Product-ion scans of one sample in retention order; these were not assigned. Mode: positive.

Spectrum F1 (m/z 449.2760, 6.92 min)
large (above 15% of base peak): 409.306,391.298,410.320. small (below 15%): 411.312,373.299,342.028,211.144,328.193,89.062,239.143,283.240,393.301,131.084,295.168,187.148,257.227,408.085,245.147.

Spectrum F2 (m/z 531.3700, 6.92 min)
large (above 15% of base peak): 276.268,493.325,516.199,294.288,492.360,490.325,277.270. small (below 15%): 67.056,493.357,256.266,487.320,256.254,193.050,433.306,375.212,409.216,504.367,493.393.

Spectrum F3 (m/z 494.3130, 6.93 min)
large (above 15% of base peak): 133.089,89.059,283.177,457.270,453.335,265.144,452.360,436.343,453.362,456.318,465.310,239.155,452.327,354.174,284.170,419.278,80.058,149.132.

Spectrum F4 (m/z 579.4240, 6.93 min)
large (above 15% of base peak): 377.316,398.229,546.380,537.332,247.128,537.360,502.341,470.333,520.420,400.988,478.362,205.194,561.354,562.514,134.063,425.333,547.377,339.200.

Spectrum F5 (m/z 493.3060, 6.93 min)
large (above 15% of base peak): 451.309,283.176,133.086,452.316,249.167,177.116,151.100,74.066,434.302,419.287,452.349,199.151,474.997,248.086,193.103,377.330,450.336,479.229.

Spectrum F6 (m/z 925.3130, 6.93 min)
large (above 15% of base peak): 355.067,341.021,357.068,429.095,267.000,281.049,342.019,356.066. small (below 15%): 923.706,430.088,73.047,431.086,356.082,341.003,282.060,429.074,147.070,445.123.

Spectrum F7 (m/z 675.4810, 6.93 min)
large (above 15% of base peak): 377.320,675.477,615.285,363.260. small (below 15%): 265.190,588.314,614.483,673.479,378.314,293.222,673.518,111.116,396.247,613.498,421.216,635.338,614.286,336.279.

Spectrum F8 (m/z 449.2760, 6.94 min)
large (above 15% of base peak): 307.095,409.093,409.317,391.297,213.168,434.304,283.250,374.286,89.065,119.087,255.135,221.135,239.148,345.013,214.170,199.154,133.082,411.304.

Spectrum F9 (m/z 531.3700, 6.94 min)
large (above 15% of base peak): 276.268,493.331,276.286,256.263,277.275. small (below 15%): 514.500,352.322,491.322,448.423,478.293,449.310,257.272,460.268.

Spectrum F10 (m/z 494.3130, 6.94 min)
large (above 15% of base peak): 133.087,454.232,177.117,283.171,293.182,452.330,479.316,433.322,453.350,447.321,391.345,456.311,479.365,487.299. small (below 15%): 89.062,383.210,453.325,452.349.

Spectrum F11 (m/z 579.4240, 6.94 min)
large (above 15% of base peak): 377.322,537.346,546.370,377.305,398.233,539.352,570.024,540.341. small (below 15%): 537.246,561.349,547.386,541.347,519.380,398.253,83.080,341.996,213.159,277.157.

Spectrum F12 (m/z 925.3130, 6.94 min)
large (above 15% of base peak): 355.071,357.072,341.016,281.050,266.989,356.068,342.018,637.708,377.322,595.456,429.091,445.114,487.110,367.087,372.098,371.102,457.279,923.661.

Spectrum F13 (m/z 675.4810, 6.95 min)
large (above 15% of base peak): 377.321,251.182. small (below 15%): 614.268,378.320,547.344,213.132,615.486,252.186,597.269,615.289,507.323,98.101,673.490,586.275,295.235,657.523,614.493,646.470.

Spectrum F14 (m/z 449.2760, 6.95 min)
large (above 15% of base peak): 409.328,293.121,391.295,391.311,375.069,135.044,321.219,131.080,305.194,420.075,395.291,239.157,119.087,423.326,199.144,260.150,303.169,408.363.

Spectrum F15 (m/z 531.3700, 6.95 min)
large (above 15% of base peak): 276.268,277.268,493.382,256.267,257.265. small (below 15%): 294.276,491.321,60.048,493.337,157.099,493.314,478.305,259.239,352.328,352.310,97.105,514.469,431.319.

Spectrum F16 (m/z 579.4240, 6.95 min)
large (above 15% of base peak): 540.344,377.318,378.315,541.354,252.154,532.354,546.366. small (below 15%): 384.269,539.311,312.320,408.235,334.257,129.072,283.161,547.373,398.233,301.196,384.313.

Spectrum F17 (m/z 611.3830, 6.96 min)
large (above 15% of base peak): 234.074,377.320,378.323. small (below 15%): 235.076,293.225,611.387,251.181,253.193,252.182,125.132,379.330,236.080,209.131,307.242,297.260.

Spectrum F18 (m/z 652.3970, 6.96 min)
large (above 15% of base peak): 276.085,377.320,234.075,378.323,652.398,610.385,293.228. small (below 15%): 277.087,611.374,611.399,251.178,235.079,252.186,379.322,253.191,183.118,612.399,199.141.

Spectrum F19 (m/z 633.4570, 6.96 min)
large (above 15% of base peak): 377.320,378.322,633.453,592.143. small (below 15%): 293.228,251.175,253.194,379.318,125.132,593.143,183.115,294.234,396.382,391.086,197.136,279.210,297.250,283.240.

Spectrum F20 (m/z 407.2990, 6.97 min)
large (above 15% of base peak): 282.196,375.296,283.199,241.154,281.197,229.164,211.145,199.143. small (below 15%): 249.163,349.286,251.175,239.139,292.225,135.081,376.309,346.201,155.090,107.094.

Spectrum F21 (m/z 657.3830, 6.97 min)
large (above 15% of base peak): 657.380,282.093,515.237,377.316,375.244,639.354,249.077,269.196,265.065,133.081,375.313,249.164,459.268,328.199,205.036,401.236,374.280,347.198.

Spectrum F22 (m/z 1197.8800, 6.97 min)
large (above 15% of base peak): 610.388,234.074,611.389,377.319. small (below 15%): 378.324,235.078,612.395,293.220,235.067.

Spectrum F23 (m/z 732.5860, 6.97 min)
large (above 15% of base peak): 732.578. small (below 15%): 470.346,700.509,543.385,256.007,692.463,184.075,480.382,385.147,498.379,377.321,694.400,615.630,700.253,379.335,694.454,576.328,260.078.

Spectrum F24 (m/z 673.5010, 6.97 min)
large (above 15% of base peak): 673.503,377.319. small (below 15%): 378.321,293.221,337.240,252.180,253.198,613.484,209.138,251.180,337.225,337.265,183.113,615.475,109.104,337.306,337.281,83.086.

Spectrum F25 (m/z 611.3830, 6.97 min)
large (above 15% of base peak): 234.073,377.321,378.324,235.079. small (below 15%): 293.227,251.179,253.195,379.328,294.225,235.066,252.190,297.256,125.133,183.114,572.504,307.243,69.071,254.200.

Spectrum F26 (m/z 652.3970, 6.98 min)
large (above 15% of base peak): 276.085,377.320,378.326,234.074. small (below 15%): 652.397,277.088,293.225,251.179,610.387,253.193,611.390,307.240,252.187,379.322,125.130,278.096,339.290,294.229.

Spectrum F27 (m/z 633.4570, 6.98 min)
large (above 15% of base peak): 377.319,633.449,378.322,592.146,293.222. small (below 15%): 253.192,591.360,155.090,227.184,294.228,307.245,252.283,392.289,579.273,81.068,593.151,391.085.

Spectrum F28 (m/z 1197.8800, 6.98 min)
large (above 15% of base peak): 610.385,234.072,611.388,377.318. small (below 15%): 297.264,378.321,657.414,779.418,421.414,276.090,278.109,293.233,235.075,612.407,610.473,670.503,163.017,652.383.

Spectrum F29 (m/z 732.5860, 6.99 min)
large (above 15% of base peak): 732.577. small (below 15%): 485.371,673.509,385.317,184.078,701.434,307.121,472.352,394.222,185.078,693.463,340.055,199.142,337.127,355.091,471.354,316.178,574.498.

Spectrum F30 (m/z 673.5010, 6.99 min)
large (above 15% of base peak): 673.502,377.323. small (below 15%): 337.295,671.481,613.488,251.174,378.318,337.227,614.487,281.226,270.226,613.461,125.132,391.311,633.379,534.526,338.234,640.440.

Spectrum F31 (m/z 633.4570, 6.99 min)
large (above 15% of base peak): 633.453,377.320,378.316. small (below 15%): 592.151,253.195,337.273,376.251,254.195,183.115,240.018,377.262,279.214,177.056,293.230,252.181,615.492,251.177,592.183.

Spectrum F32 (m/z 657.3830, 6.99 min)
large (above 15% of base peak): 375.245,528.368,283.074,133.085,282.088,377.320,205.036,239.150,265.065,337.266,543.460,640.377,641.522,655.374,493.257,296.251,461.223,123.116.

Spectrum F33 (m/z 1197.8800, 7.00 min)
large (above 15% of base peak): 276.087,377.322,652.397,727.447,407.336,652.372,276.156,274.084,378.323,611.378,573.516,630.423,377.461,608.383,576.514,718.243,234.071,655.402.

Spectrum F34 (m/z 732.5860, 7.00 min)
large (above 15% of base peak): 377.316,184.073,632.402,381.224,375.309,693.402,504.303,714.451,378.312,470.348,573.466,294.231,472.352,380.322,289.030,535.393,315.138,197.133.

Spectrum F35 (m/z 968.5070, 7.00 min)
large (above 15% of base peak): 592.141,590.180,592.172,593.150,591.200,591.173. small (below 15%): 593.192,924.505,594.242,594.136,293.224,355.060,174.037,391.077,416.039,477.119,687.493,226.047.

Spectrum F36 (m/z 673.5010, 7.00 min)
large (above 15% of base peak): 673.499. small (below 15%): 377.326,377.310,337.295,613.478,614.482,378.324,293.220,253.189,335.222,629.396,269.225,629.473,199.161,671.488,571.312,258.093,337.227.

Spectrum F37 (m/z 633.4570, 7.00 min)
large (above 15% of base peak): 633.458,377.311. small (below 15%): 592.133,278.263,337.276,287.191,377.328,253.183,378.331,376.320,625.334,279.226,525.305,594.394,178.166,592.174,83.089,592.511.

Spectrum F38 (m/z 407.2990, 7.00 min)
large (above 15% of base peak): 376.312,375.306,282.198,137.149,388.241,209.134,283.203,197.132,305.243,189.098,159.114,195.121,378.318,268.188,281.168,257.225,281.237,266.158.

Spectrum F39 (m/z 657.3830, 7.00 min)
large (above 15% of base peak): 375.250,377.331,626.384,628.477,351.246,377.310,263.056,177.115,280.070,380.275,159.124,181.084,283.021,640.364,282.097,379.239,616.375,265.060.

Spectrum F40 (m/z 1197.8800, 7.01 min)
large (above 15% of base peak): 274.069,377.315,275.073,820.227,651.393,650.374,650.350,71.086,652.474,334.124. small (below 15%): 653.428,1121.476,540.191,445.168,278.099,1197.883,1088.171,822.416.

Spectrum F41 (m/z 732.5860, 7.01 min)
large (above 15% of base peak): 377.319,330.157,713.581,377.342,714.512,378.315,491.350,692.390,378.331,674.498,147.120,297.260,635.362,355.130,134.091,253.203,355.158,411.126.

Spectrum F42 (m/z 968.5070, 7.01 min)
large (above 15% of base peak): 591.187,590.187,592.135,592.194,73.045. small (below 15%): 207.036,613.466,429.091,593.213,953.627,557.211,593.131,423.330,424.334,670.471,593.188,934.513,284.049.

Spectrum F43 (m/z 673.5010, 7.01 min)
large (above 15% of base peak): 673.502,377.319. small (below 15%): 378.321,337.294,293.231,253.194,125.138,613.470,393.313,613.497,337.226,337.245,223.149,251.183,656.382,252.185,671.490,298.098.

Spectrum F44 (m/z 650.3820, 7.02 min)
large (above 15% of base peak): 274.069,377.320,378.322,339.292. small (below 15%): 619.539,275.074,251.182,293.226,253.193,275.064,619.515,353.316,601.521,369.292,276.087,161.133,650.373,297.250.

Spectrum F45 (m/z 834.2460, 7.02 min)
large (above 15% of base peak): 355.070,281.051,341.018,356.071,429.088,266.999,342.022,357.066. small (below 15%): 282.052,371.098,223.064,207.031,430.089,343.018,268.001,431.086,372.100,73.048.

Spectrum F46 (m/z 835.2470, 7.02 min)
large (above 15% of base peak): 355.070,281.051,341.017,356.072,357.071,266.998,429.090. small (below 15%): 342.020,371.097,282.049,223.064,207.032,283.050,431.085,343.013,430.089,372.103,268.000.

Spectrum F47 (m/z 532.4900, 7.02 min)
large (above 15% of base peak): 276.269,277.270,256.265. small (below 15%): 259.245,352.321,294.277,491.315,514.492,492.323,515.493,260.247,295.282,233.228,353.318,495.345,133.099,81.069,86.056.

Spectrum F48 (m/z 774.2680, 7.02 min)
large (above 15% of base peak): 355.070,341.020,356.072,281.049,266.999,398.121,357.068. small (below 15%): 429.082,282.050,399.122,342.017,371.102,445.124,431.085,736.405,207.031,221.084,430.082.

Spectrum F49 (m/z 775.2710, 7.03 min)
large (above 15% of base peak): 355.069,281.051,356.072,341.017,266.998,429.089,398.121,357.075. small (below 15%): 223.064,342.021,207.032,431.084,430.085,282.050,358.064,184.079,357.058,267.997.

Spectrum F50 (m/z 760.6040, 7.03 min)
large (above 15% of base peak): 281.050,760.612,184.075,283.049,282.051,341.019,343.018,221.086,342.013,505.100,504.112,416.033. small (below 15%): 758.589,430.088,207.031,355.069,417.033,149.048.

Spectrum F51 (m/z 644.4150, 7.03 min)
large (above 15% of base peak): 377.321,606.351,230.039,606.377,644.406,251.176. small (below 15%): 379.318,293.223,248.088,268.106,378.331,230.053,183.116,602.517,602.368,378.308,560.391,277.212.

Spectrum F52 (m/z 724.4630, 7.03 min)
large (above 15% of base peak): 348.141,377.320,724.462,350.123,378.330. small (below 15%): 293.229,692.417,211.152,253.189,302.138,119.086,349.139,429.339,470.397,597.341,251.175,686.418,67.056.

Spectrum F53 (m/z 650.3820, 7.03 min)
large (above 15% of base peak): 377.320,274.069,276.085,378.321,339.290,619.527,601.517,251.181. small (below 15%): 337.270,355.288,263.234,275.073,105.075,620.531,81.071,353.302,340.297,293.237.

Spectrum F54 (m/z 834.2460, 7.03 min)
large (above 15% of base peak): 355.069,281.050,341.017,356.070,429.090,266.999. small (below 15%): 357.068,223.065,342.018,282.051,371.099,343.016,207.031,430.089,415.032,73.048,283.050,431.086.

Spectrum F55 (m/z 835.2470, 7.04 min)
large (above 15% of base peak): 355.071,281.051,356.070,341.020,267.000,357.067,429.088,282.052. small (below 15%): 223.064,342.018,430.092,207.033,371.104,431.084,283.051,268.001,343.017,373.102.

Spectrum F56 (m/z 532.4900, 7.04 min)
large (above 15% of base peak): 276.267,256.262,495.342,352.318,277.268,514.497,259.241. small (below 15%): 532.497,294.281,295.284,493.325,492.358,95.087,196.104,493.352,506.308,449.796,361.306.

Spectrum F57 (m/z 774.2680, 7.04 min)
large (above 15% of base peak): 355.071,281.052,341.017,356.072,429.090,377.325,267.000. small (below 15%): 371.100,445.125,341.105,357.073,430.088,282.053,207.031,342.018,503.108,343.023,373.101.

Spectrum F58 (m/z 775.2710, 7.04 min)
large (above 15% of base peak): 355.070,356.071,341.017,281.053,429.087,377.318,357.066,341.099,376.311,266.999,297.078,431.087. small (below 15%): 398.127,283.050,207.035,430.086,343.013,184.074.

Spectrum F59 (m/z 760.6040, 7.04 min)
large (above 15% of base peak): 281.051,283.049,282.053,184.071,760.594,341.018,343.016,221.082,417.031,222.077,377.326,149.043,342.019,355.066,505.107,416.037. small (below 15%): 147.063,357.073.

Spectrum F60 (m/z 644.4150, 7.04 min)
large (above 15% of base peak): 377.319,606.354,230.040. small (below 15%): 606.444,528.375,253.199,293.219,283.244,625.388,197.129,353.269,333.244,511.359,611.377,386.266,539.968,281.228,237.168.

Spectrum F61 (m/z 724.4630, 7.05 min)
large (above 15% of base peak): 348.143,377.317,378.322,251.182. small (below 15%): 349.139,350.130,302.135,349.153,160.075,303.131,415.025,253.192,191.181,157.106,546.494,487.390,235.059,173.018.

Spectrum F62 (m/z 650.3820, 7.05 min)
large (above 15% of base peak): 276.084,377.319,378.324,293.225. small (below 15%): 234.075,339.292,337.281,277.090,619.532,253.200,234.065,251.174,265.262,277.078,245.230,251.189,379.326,610.397.

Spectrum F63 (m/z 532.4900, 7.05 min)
large (above 15% of base peak): 276.272,495.345,276.259,256.264,514.503,294.279,463.320,277.273,256.251,168.104,491.340,492.358. small (below 15%): 493.330,147.115,457.432,163.141,95.082,183.119.

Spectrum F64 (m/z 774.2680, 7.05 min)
large (above 15% of base peak): 355.069,341.102,281.051,376.314,341.019,266.998,377.327,357.075,297.071,429.084. small (below 15%): 377.306,356.057,73.046,342.014,398.123,223.066,356.075,293.230.

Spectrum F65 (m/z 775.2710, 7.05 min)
large (above 15% of base peak): 341.104,355.071,376.315,356.072,281.052,377.311,297.078,377.328,341.019,266.997,431.085. small (below 15%): 429.101,298.078,357.070,342.011,378.332,251.174,226.170.

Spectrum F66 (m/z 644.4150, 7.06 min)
large (above 15% of base peak): 377.322,230.043,606.368,606.340,268.107. small (below 15%): 293.225,248.093,644.424,208.003,249.087,617.393,277.209,338.264,252.181,642.410,611.382,283.232,257.191.

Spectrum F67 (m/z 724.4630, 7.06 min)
large (above 15% of base peak): 348.144,334.273,378.324,487.388,350.117,377.321,294.212,213.173,221.081,269.220,281.058,604.346,251.180,594.939,293.224,377.301,416.278,544.384.

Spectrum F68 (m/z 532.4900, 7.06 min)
large (above 15% of base peak): 276.269,495.338,256.262,277.272. small (below 15%): 463.316,516.380,390.232,363.793,105.067,491.339,493.314,364.221,277.127,97.058,529.211,408.181,294.285,495.224.

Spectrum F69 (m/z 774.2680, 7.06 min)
large (above 15% of base peak): 341.102,355.068,377.319,297.075,376.313,341.015,356.070,281.054,357.066,429.093,251.180. small (below 15%): 266.999,207.030,296.245,369.109,342.021,253.206,293.221.

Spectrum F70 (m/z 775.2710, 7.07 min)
large (above 15% of base peak): 341.101,377.320,355.069,376.312,297.076,356.073,250.171,341.018,281.048. small (below 15%): 267.000,357.066,378.327,429.082,342.015,371.096,429.098,251.179,298.088.

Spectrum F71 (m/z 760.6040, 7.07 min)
large (above 15% of base peak): 281.051,282.054,343.015,184.072,376.313,341.017,283.051,342.017,341.103,221.083,415.039,431.086,504.104,356.072,430.095,417.036. small (below 15%): 377.329,355.071.

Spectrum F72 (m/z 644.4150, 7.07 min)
large (above 15% of base peak): 606.155,606.352,377.318,248.092,644.420,607.170,230.039,642.398,591.396,600.418,604.201. small (below 15%): 261.217,283.246,97.104,249.092,485.354,602.380,174.143.

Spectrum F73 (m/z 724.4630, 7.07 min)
large (above 15% of base peak): 348.144,377.315,378.333,682.415,247.064,163.044,488.388,694.386,91.052,330.118,357.011,276.264,442.391,599.494,147.121,683.326. small (below 15%): 271.125,331.163.

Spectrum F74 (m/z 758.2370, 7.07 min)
large (above 15% of base peak): 281.050,341.016,415.036,221.084,282.051,184.072,355.071,429.089,503.104,342.015. small (below 15%): 147.066,283.049,207.030,356.067,416.035,431.092,343.015,222.084.

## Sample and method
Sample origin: Lecanicillium psalliotae
Mass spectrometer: Xevo TQ MS
Medium: brown rice
Strain: H35
Dataset: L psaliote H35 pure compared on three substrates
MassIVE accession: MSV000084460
